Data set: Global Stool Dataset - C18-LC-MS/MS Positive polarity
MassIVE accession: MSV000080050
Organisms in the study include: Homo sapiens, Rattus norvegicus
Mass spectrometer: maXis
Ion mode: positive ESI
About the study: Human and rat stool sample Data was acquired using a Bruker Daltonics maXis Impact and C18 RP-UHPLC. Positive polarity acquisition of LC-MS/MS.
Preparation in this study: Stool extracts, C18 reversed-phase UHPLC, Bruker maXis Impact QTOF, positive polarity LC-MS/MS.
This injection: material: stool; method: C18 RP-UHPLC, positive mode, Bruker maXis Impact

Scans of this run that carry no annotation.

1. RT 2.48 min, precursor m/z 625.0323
-----
(622.0276 100)
(623.0300 31)
(540.0043 17)
(558.0161 6)
(477.9886 6)
(393.9693 5)
(455.9861 5)
-----

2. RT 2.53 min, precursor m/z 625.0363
-----
(622.0286 100)
(623.0311 35)
(540.0049 16)
(477.9869 6)
(475.9904 5)
(558.0146 5)
(393.9699 4)
(413.9749 4)
-----

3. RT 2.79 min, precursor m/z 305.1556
-----
(305.1565 100)
(210.9483 10)
(267.1263 10)
(297.1166 10)
(103.0554 9)
(226.9252 9)
(207.0251 9)
(221.0310 9)
(180.9604 9)
(110.0725 8)
(173.0102 8)
(177.8846 8)
(189.0919 8)
(182.0801 8)
(148.0798 7)
(207.0537 7)
(220.9276 7)
(271.1315 7)
(233.9327 7)
(282.8943 7)
(248.0169 7)
(289.1246 7)
-----

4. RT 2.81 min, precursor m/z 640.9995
-----
(602.0218 100)
(603.0222 21)
(540.0006 16)
(518.0135 15)
(599.9492 14)
(622.0220 13)
(371.9936 10)
(637.9809 10)
(285.9959 10)
(287.1469 10)
(393.9709 9)
(415.9853 9)
(479.9994 9)
(416.9816 9)
(170.9973 8)
(480.0647 8)
(304.8530 8)
(342.8179 8)
(300.0642 8)
(538.0115 8)
(604.0285 8)
(199.1378 8)
-----

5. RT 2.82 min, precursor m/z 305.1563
-----
(305.1565 100)
(87.0473 10)
(93.0037 10)
(147.1039 8)
(137.0109 8)
(141.0854 8)
(225.0452 8)
(204.9905 8)
(146.8629 7)
(148.9350 7)
(206.1135 7)
(215.9645 7)
(272.1767 7)
(172.0830 6)
(267.1522 6)
(157.0121 6)
(169.0281 6)
(178.0702 6)
(263.8932 6)
(180.0815 6)
(223.9728 6)
(166.9989 6)
-----

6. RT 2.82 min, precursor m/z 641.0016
-----
(602.0175 100)
(517.9991 20)
(540.0004 19)
(622.0227 16)
(623.9833 16)
(637.9788 14)
(446.3606 13)
(568.5948 13)
(396.0485 13)
(269.9444 12)
(361.0017 12)
(477.8759 12)
(463.0721 12)
(596.2586 12)
(453.8008 12)
(330.3873 12)
(511.2975 12)
(581.9983 11)
(419.0320 11)
(455.9955 11)
(314.8933 11)
(164.0115 10)
-----

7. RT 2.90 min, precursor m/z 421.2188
-----
(421.2166 100)
(403.2071 43)
(295.1928 15)
(357.0126 14)
(170.9973 13)
(258.9110 12)
(90.9767 12)
(269.8889 12)
(159.0766 11)
(321.1476 11)
(138.9540 11)
(230.8958 11)
(347.9908 11)
(378.2547 10)
(339.0441 10)
(139.0079 10)
(331.2101 10)
(160.9957 10)
(326.9777 10)
(272.1342 10)
(191.0462 9)
(299.0560 9)
-----

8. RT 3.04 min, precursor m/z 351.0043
-----
(349.1794 100)
(247.9377 12)
(266.1005 11)
(278.9668 11)
(288.9725 10)
(240.1433 9)
(312.9385 9)
(248.9132 9)
(198.0675 9)
(230.1351 9)
(183.9628 9)
(241.0252 9)
(296.1955 9)
(267.9458 8)
(305.0127 8)
(136.0492 8)
(145.9727 8)
(86.0949 8)
(134.9730 8)
(256.8995 8)
(148.9690 8)
(211.0320 8)
-----

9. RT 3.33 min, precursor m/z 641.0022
-----
(602.0200 100)
(603.0360 28)
(637.9727 22)
(622.0168 22)
(597.9716 18)
(141.0713 16)
(172.0623 16)
(268.9426 16)
(582.0209 14)
(122.9778 14)
(379.9348 14)
(617.9656 13)
(410.9846 13)
(624.9724 13)
(257.0398 12)
(313.2129 12)
(370.9093 12)
(232.1422 12)
(415.9773 12)
(458.2803 12)
(547.4759 12)
(495.9367 12)
-----

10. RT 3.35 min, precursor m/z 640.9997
-----
(602.0255 100)
(603.0140 21)
(622.0317 19)
(540.0076 19)
(641.0004 18)
(582.0121 18)
(336.9438 17)
(254.0967 15)
(461.4951 15)
(385.9340 15)
(308.9979 14)
(99.9945 14)
(105.0103 14)
(321.2154 13)
(211.0119 13)
(637.9821 12)
(499.6985 12)
(602.2258 12)
(229.0477 12)
(87.9977 12)
(172.0990 12)
(445.0273 12)
-----

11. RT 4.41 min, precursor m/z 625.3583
-----
(622.0281 100)
(623.0313 29)
(540.0059 12)
(477.9877 5)
-----

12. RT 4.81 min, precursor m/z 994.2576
-----
(373.2337 100)
(644.0079 31)
(374.2347 26)
(645.0060 11)
(391.2519 8)
(622.0074 6)
(684.7475 6)
(880.5265 5)
(645.0550 5)
(163.0659 4)
(789.5738 4)
(765.7344 4)
(738.2575 4)
(179.0426 4)
-----

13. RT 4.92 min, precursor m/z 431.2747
-----
(431.2773 100)
(152.0815 22)
(147.0799 21)
(429.2559 21)
(389.1451 19)
(175.1101 18)
(389.9476 18)
(307.2285 17)
(385.2429 17)
(310.8950 16)
(329.0338 16)
(365.3021 16)
(87.0454 15)
(157.1367 15)
(172.0544 15)
(198.0563 15)
(204.0807 15)
(239.1892 15)
(257.1514 14)
(357.8358 14)
(429.2621 14)
(383.1138 14)
-----

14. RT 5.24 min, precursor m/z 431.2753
-----
(431.2752 100)
(213.1690 18)
(173.1325 17)
(214.1629 17)
(335.2333 17)
(147.1166 15)
(105.0732 14)
(133.1086 14)
(255.2070 14)
(135.0031 14)
(247.9357 14)
(337.2493 13)
(97.0640 12)
(79.0556 12)
(233.1247 12)
(355.2631 11)
(187.1097 11)
(326.1839 11)
(142.9929 11)
(356.2769 11)
(375.1448 11)
(123.0793 11)
-----

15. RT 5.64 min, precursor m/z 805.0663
-----
(415.2807 100)
(413.2645 98)
(357.2764 61)
(449.2574 36)
(414.2697 28)
(358.2811 23)
(431.2470 21)
(416.2839 14)
(787.5162 10)
(450.2611 10)
(161.1336 8)
(432.2442 6)
(189.1643 5)
(355.2658 5)
(433.2799 5)
(359.2838 4)
(162.1404 4)
-----

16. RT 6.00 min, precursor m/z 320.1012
-----
(252.1131 100)
(176.1429 57)
(254.1066 21)
(255.1139 18)
(253.1208 17)
(145.1070 15)
(243.0930 13)
(160.1140 13)
(271.0809 13)
(119.0876 12)
(214.9348 12)
(262.1007 12)
(184.0492 12)
(168.0541 11)
(90.9559 11)
(304.2321 11)
(200.0367 10)
(196.0776 10)
(220.8656 10)
(246.9192 10)
(317.9973 10)
(195.1211 10)
-----

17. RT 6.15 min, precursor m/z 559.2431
-----
(434.1588 100)
(435.1611 35)
(330.0941 32)
(331.1023 25)
(559.2366 17)
(287.0899 14)
(436.1581 13)
(321.9642 12)
(442.4550 12)
(447.0335 12)
(472.4808 11)
(165.0190 11)
(349.8516 11)
(445.1355 11)
(270.0751 11)
(342.2478 10)
(365.3479 10)
(545.9561 10)
(376.0735 10)
(166.0883 10)
(205.0448 10)
(231.9908 10)
-----

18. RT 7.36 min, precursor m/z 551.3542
-----
(551.3538 100)
(215.0892 9)
(546.8112 9)
(169.0583 7)
(356.0406 7)
(447.1554 7)
(446.3024 7)
(171.0728 7)
(439.7826 6)
(175.9859 6)
(460.2106 6)
(165.0548 6)
(155.0652 6)
(255.1167 6)
(451.1413 6)
(220.1011 6)
(313.9736 6)
(371.8980 6)
(515.3340 6)
(523.1170 6)
(86.1038 6)
(434.7853 6)
-----

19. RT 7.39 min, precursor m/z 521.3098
-----
(521.3042 100)
(464.3028 22)
(184.0725 19)
(104.1056 15)
(321.2119 11)
(130.0867 11)
(217.0911 11)
(141.0194 10)
(191.1315 10)
(157.0172 10)
(354.9197 10)
(463.3119 10)
(259.1191 10)
(191.9460 9)
(156.9495 9)
(433.0748 9)
(266.8861 9)
(501.2775 9)
(415.2844 9)
(206.0795 9)
(254.9119 8)
(411.9365 8)
-----

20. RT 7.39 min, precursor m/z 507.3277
-----
(507.3279 100)
(248.8726 12)
(326.9779 12)
(149.0978 10)
(374.1366 10)
(449.3104 10)
(261.0750 9)
(358.2874 9)
(155.0701 8)
(245.1231 8)
(186.1075 8)
(447.2184 8)
(226.9373 8)
(117.0669 8)
(142.0649 7)
(159.0123 7)
(215.0454 7)
(273.1159 7)
(300.9432 7)
(164.9252 7)
(471.2001 7)
(157.0147 7)
-----

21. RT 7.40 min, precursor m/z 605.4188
-----
(605.4247 100)
(285.3005 12)
(134.0876 12)
(151.1097 11)
(349.9297 10)
(370.0331 10)
(351.9446 10)
(368.9516 10)
(377.9882 10)
(411.1420 10)
(273.0994 10)
(396.9832 10)
(385.1728 9)
(181.0860 9)
(386.8798 9)
(453.3313 9)
(281.0417 9)
(332.9729 9)
(477.1508 9)
(256.8423 8)
(383.9213 8)
(487.2926 8)
-----

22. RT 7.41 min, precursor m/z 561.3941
-----
(561.3944 100)
(393.2091 16)
(145.0903 14)
(141.0902 13)
(189.0428 13)
(236.9009 13)
(322.9566 13)
(209.1072 13)
(268.8221 13)
(464.2925 13)
(324.9390 12)
(293.2058 12)
(364.0341 12)
(135.0886 11)
(310.3064 11)
(418.9956 11)
(177.0847 11)
(186.9139 11)
(213.1689 11)
(223.0426 11)
(331.2138 11)
(406.1022 11)
-----

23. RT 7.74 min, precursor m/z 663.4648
-----
(663.4639 100)
(377.1810 10)
(134.0969 10)
(572.8848 10)
(622.0175 10)
(197.1148 9)
(636.3566 9)
(173.1046 9)
(221.0372 9)
(452.8069 9)
(185.0730 8)
(331.8821 8)
(455.8156 8)
(132.9849 8)
(234.8767 8)
(231.1378 8)
(448.1989 8)
(186.1050 8)
(365.1391 8)
(251.1834 8)
(300.1163 8)
(460.2791 7)
-----

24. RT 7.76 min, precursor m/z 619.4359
-----
(540.0056 100)
(477.9882 37)
(558.0173 31)
(475.9928 24)
(619.4353 23)
(415.9724 21)
(393.9711 20)
(455.9869 18)
(331.9539 16)
(351.9609 16)
(413.9770 13)
(333.9497 8)
(290.9244 8)
(541.0089 7)
(125.9923 7)
(269.9373 7)
(478.9831 7)
(353.9552 7)
(457.9812 7)
(289.9438 6)
(287.9483 5)
(245.9367 5)
-----

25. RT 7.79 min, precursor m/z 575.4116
-----
(575.4126 100)
(437.1016 4)
(190.8403 4)
(372.7689 4)
(185.0134 3)
(308.1634 3)
(543.3438 3)
(343.2274 3)
(173.0783 3)
(252.1073 3)
(440.0703 3)
(455.8918 3)
(162.0140 3)
(349.8851 3)
(173.0993 3)
(107.9688 3)
(393.2132 3)
(169.1074 3)
(208.8860 3)
(327.9457 3)
(394.7760 3)
(450.2339 3)
-----

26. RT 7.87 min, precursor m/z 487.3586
-----
(487.3591 100)
(165.0931 13)
(181.1291 11)
(399.3596 11)
(237.0877 10)
(202.0134 10)
(164.9756 10)
(149.1342 9)
(317.0070 9)
(269.1385 9)
(485.2453 9)
(284.8776 9)
(338.8285 9)
(401.2650 9)
(448.0892 9)
(205.9340 9)
(210.9773 9)
(347.8687 9)
(395.2067 9)
(206.9395 8)
(335.9034 8)
(184.0250 8)
-----

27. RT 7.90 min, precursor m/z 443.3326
-----
(443.3326 100)
(202.9803 15)
(132.9940 12)
(173.1045 12)
(162.9058 9)
(322.9353 9)
(123.1191 9)
(413.0430 9)
(400.3376 8)
(291.9884 8)
(175.0640 8)
(224.0862 8)
(188.0383 7)
(364.1860 7)
(203.9928 7)
(323.9544 7)
(303.2239 7)
(140.0366 7)
(214.9696 7)
(137.1298 7)
(151.0766 7)
(173.9193 7)
-----

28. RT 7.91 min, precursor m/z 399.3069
-----
(399.3070 100)
(116.9718 14)
(109.1038 13)
(287.2348 11)
(115.9633 10)
(157.9704 10)
(98.9622 9)
(136.0887 8)
(261.9496 8)
(311.2934 8)
(131.9825 7)
(359.8849 7)
(119.9599 7)
(245.9377 7)
(227.9500 7)
(243.9449 7)
(159.0842 6)
(254.9228 6)
(267.9558 6)
(343.1385 6)
(117.9602 6)
(221.1110 6)
-----

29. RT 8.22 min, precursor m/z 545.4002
-----
(545.4029 100)
(164.9194 11)
(133.9771 7)
(349.1877 7)
(368.1463 6)
(255.0548 6)
(208.8860 6)
(262.8674 6)
(89.0584 6)
(247.0162 6)
(453.9962 6)
(291.9409 5)
(343.2122 5)
(373.2294 5)
(420.2665 5)
(424.2538 5)
(435.2913 5)
(140.9085 5)
(456.8517 5)
(265.9645 5)
(371.2044 5)
(391.1698 5)
-----

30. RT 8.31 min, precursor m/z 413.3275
-----
(413.3227 100)
(95.0841 14)
(191.1700 12)
(175.1192 11)
(280.0161 11)
(313.2588 10)
(233.1521 10)
(188.1173 9)
(248.1987 9)
(218.1061 9)
(369.1388 9)
(161.1320 8)
(135.1163 8)
(289.1518 8)
(279.1949 8)
(300.8984 8)
(161.0992 8)
(237.1550 8)
(149.0435 8)
(410.3723 8)
(162.9390 7)
(186.9792 7)
-----

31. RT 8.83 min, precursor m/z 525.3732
-----
(525.3748 100)
(243.1196 7)
(294.0746 6)
(215.2262 6)
(507.4381 6)
(130.0890 6)
(270.1488 6)
(280.8484 6)
(494.7733 6)
(299.0493 5)
(301.0951 5)
(264.1357 5)
(479.2596 5)
(521.5494 5)
(190.9996 5)
(437.1682 5)
(522.6197 5)
(114.0641 5)
(406.1024 5)
(201.0898 5)
(467.3221 5)
(232.0999 5)
-----

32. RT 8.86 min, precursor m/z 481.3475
-----
(481.3498 100)
(184.8903 9)
(113.1296 8)
(151.0780 7)
(263.0480 7)
(441.3308 7)
(380.3963 7)
(240.1620 7)
(189.0019 6)
(257.1260 6)
(157.9729 6)
(191.0409 6)
(293.2672 6)
(347.3012 6)
(132.9573 5)
(212.1167 5)
(198.0593 5)
(298.8431 5)
(418.3653 5)
(164.9884 5)
(203.0285 5)
(250.9124 5)
-----

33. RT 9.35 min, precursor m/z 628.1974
-----
(355.0724 100)
(299.0648 58)
(223.0666 44)
(359.0321 33)
(281.0548 31)
(356.0753 30)
(285.0114 28)
(300.0673 25)
(371.1069 23)
(267.0020 21)
(225.0451 19)
(167.0549 19)
(342.0182 16)
(301.0633 14)
(445.1351 14)
(341.0251 13)
(297.0847 12)
(286.0103 12)
(357.0695 11)
(283.0397 10)
(268.9813 10)
(372.1115 10)
-----

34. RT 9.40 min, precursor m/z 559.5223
-----
(559.5214 100)
(190.0522 8)
(406.0627 8)
(184.8913 7)
(101.0582 6)
(377.1772 6)
(216.0343 6)
(510.3241 6)
(87.0612 6)
(391.1701 5)
(220.9656 5)
(133.0344 5)
(414.1351 5)
(237.1270 5)
(256.1414 5)
(367.2506 5)
(526.2924 5)
(225.8868 5)
(278.9987 5)
(351.9820 5)
(366.2873 5)
(165.1128 5)
-----

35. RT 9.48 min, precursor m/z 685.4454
-----
(685.4460 100)
(190.9026 13)
(228.1162 12)
(144.9918 12)
(237.1003 11)
(284.8260 10)
(206.8995 10)
(209.0384 10)
(683.4329 9)
(121.0340 9)
(181.9528 9)
(473.7157 9)
(253.0778 8)
(145.0589 8)
(385.2525 8)
(682.1743 8)
(617.4545 8)
(272.9588 7)
(441.2451 7)
(495.1563 7)
(171.1038 7)
(233.0795 7)
-----

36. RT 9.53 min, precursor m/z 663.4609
-----
(495.2699 100)
(439.2073 58)
(607.3924 47)
(551.3334 47)
(440.2101 36)
(496.2787 36)
(552.3395 23)
(608.4035 18)
(553.3447 18)
(172.1014 13)
(661.4453 13)
(240.0884 12)
(347.7882 12)
(441.2477 12)
(593.5621 11)
(313.2986 11)
(173.1227 11)
(268.1305 11)
(285.8279 11)
(497.2763 10)
(553.4221 10)
(279.0230 10)
-----

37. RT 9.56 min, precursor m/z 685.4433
-----
(685.4438 100)
(156.9598 4)
(379.1581 4)
(282.2904 3)
(553.3404 3)
(245.1485 3)
(158.0776 3)
(230.0964 3)
(184.8956 3)
(119.0626 3)
(185.8880 3)
(282.1301 3)
(292.8392 3)
(309.1913 3)
(610.4075 3)
(148.0482 3)
(242.9402 3)
(284.8177 3)
(289.1797 3)
(387.2963 3)
(172.0962 3)
(365.1068 3)
-----

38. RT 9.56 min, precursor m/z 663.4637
-----
(495.2714 100)
(551.3351 75)
(607.3979 47)
(439.2112 47)
(552.3388 35)
(496.2747 32)
(663.4615 30)
(383.1480 22)
(440.2108 16)
(608.3993 12)
(609.4020 10)
(384.1400 7)
(439.2971 7)
(123.0922 6)
(497.2795 6)
(161.1344 6)
(553.3358 6)
(563.0470 6)
(363.1449 6)
(190.0611 5)
(283.2800 5)
(188.0928 5)
-----

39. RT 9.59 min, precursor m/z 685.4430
-----
(685.4423 100)
(553.3475 5)
(683.8367 4)
(207.0396 3)
(483.2483 3)
(424.8742 3)
(163.1137 3)
(311.2957 2)
(496.2606 2)
(298.1190 2)
(497.2783 2)
(648.2918 2)
(353.1590 2)
(372.0719 2)
(95.0893 2)
(294.1060 2)
(184.8913 2)
(356.9915 2)
(666.4639 2)
(495.0500 2)
(455.4016 2)
(498.2800 2)
-----

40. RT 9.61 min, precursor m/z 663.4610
-----
(495.2708 100)
(551.3337 67)
(439.2078 36)
(552.3339 30)
(607.3967 29)
(496.2762 27)
(608.3978 19)
(663.4594 14)
(383.1434 12)
(440.2133 11)
(497.2783 5)
(553.3414 4)
-----

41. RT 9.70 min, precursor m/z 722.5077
-----
(685.4389 100)
(607.3920 32)
(551.3304 30)
(495.2649 22)
(663.4523 21)
(608.3961 10)
(496.2689 8)
(552.3423 7)
(664.4598 7)
(439.2067 6)
(497.2824 5)
(609.4077 5)
(187.0131 4)
-----

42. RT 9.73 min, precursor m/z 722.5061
-----
(685.4375 100)
(607.3920 26)
(551.3289 19)
(495.2649 19)
(663.4564 11)
(496.2679 10)
(552.3339 7)
(609.3962 6)
(686.4418 5)
(608.4001 5)
(664.4670 5)
(439.2096 4)
-----

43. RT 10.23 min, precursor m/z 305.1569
-----
(305.1562 100)
(303.1397 17)
(237.1335 13)
(124.0849 13)
(303.1060 10)
(168.0592 10)
(138.0836 10)
(175.0771 9)
(280.1557 9)
(182.0935 8)
(262.1232 8)
(174.0919 8)
(264.2649 8)
(270.1307 8)
(132.0898 8)
(231.1436 8)
(157.0620 8)
(280.2355 8)
(286.1809 8)
(195.1072 7)
(109.0643 7)
(121.0409 7)
-----

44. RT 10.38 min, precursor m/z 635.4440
-----
(635.4438 100)
(210.0792 8)
(256.1057 8)
(360.0605 7)
(260.1271 7)
(509.2942 7)
(147.0745 7)
(291.2334 7)
(267.0766 7)
(295.1721 7)
(633.4070 7)
(189.0857 7)
(196.1130 7)
(262.0320 7)
(274.8357 7)
(259.1500 6)
(303.0702 6)
(395.0981 6)
(468.1713 6)
(633.4164 6)
(315.0122 6)
(89.0580 6)
-----

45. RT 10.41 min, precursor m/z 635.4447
-----
(635.4437 100)
(633.3863 11)
(129.0611 8)
(284.8195 8)
(329.0868 7)
(215.0213 7)
(509.3053 7)
(450.1310 7)
(206.1073 7)
(229.0860 7)
(310.1127 7)
(344.1728 7)
(471.2439 6)
(301.2147 6)
(573.2869 6)
(258.2069 6)
(342.2833 6)
(470.1996 6)
(416.0084 5)
(281.0540 5)
(320.2565 5)
(392.2228 5)
-----

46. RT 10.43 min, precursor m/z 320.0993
-----
(252.1145 100)
(176.1447 57)
(254.1113 39)
(253.1139 30)
(255.1160 14)
(108.0841 14)
(117.0580 12)
(143.0733 11)
(193.1206 11)
(100.0201 10)
(168.1155 10)
(231.0886 10)
(318.2213 10)
(202.0658 10)
(160.1151 10)
(190.0797 10)
(134.0950 9)
(135.0812 9)
(236.1542 9)
(108.0676 9)
(159.1039 9)
(222.1788 9)
-----

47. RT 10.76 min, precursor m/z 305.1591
-----
(305.1588 100)
(303.1407 13)
(80.0541 10)
(162.9808 8)
(192.9706 8)
(248.1418 8)
(99.0571 8)
(228.9832 7)
(118.9446 7)
(124.0792 7)
(214.0277 7)
(264.1215 7)
(180.9538 7)
(147.0885 7)
(237.8829 7)
(261.2022 6)
(288.2047 6)
(126.0670 6)
(164.0842 6)
(191.0999 6)
(245.0159 6)
(146.0509 6)
-----

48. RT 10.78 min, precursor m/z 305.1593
-----
(305.1587 100)
(180.9487 17)
(112.0525 13)
(100.9520 11)
(192.0606 10)
(223.0802 10)
(109.0798 10)
(244.1115 9)
(251.1570 9)
(113.0608 9)
(286.0845 9)
(263.1469 9)
(127.0670 9)
(184.1102 9)
(154.9972 9)
(292.1166 9)
(303.1407 9)
(134.0933 8)
(55.9285 8)
(162.9429 8)
(164.9321 8)
(249.1445 8)
-----

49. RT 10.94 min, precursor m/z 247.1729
-----
(124.0903 100)
(148.0905 29)
(125.0916 12)
(107.0618 11)
(108.0687 7)
(189.1231 6)
(245.1751 6)
(146.0863 6)
(206.1381 5)
(187.0983 5)
(165.1193 5)
(136.0923 5)
(120.0553 5)
(150.1123 5)
(178.1068 5)
(132.9951 5)
(203.0819 5)
(235.1173 4)
(188.1199 4)
(96.0857 4)
(149.0921 4)
(152.1297 4)
-----

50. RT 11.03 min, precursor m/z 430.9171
-----
(158.9666 100)
(226.9534 47)
(90.9782 33)
(429.3160 5)
(105.0052 5)
(271.0376 5)
(228.0298 4)
(216.9292 4)
(391.1657 4)
(159.9681 4)
(103.9566 4)
(131.0603 4)
(386.2035 4)
(334.0509 4)
-----
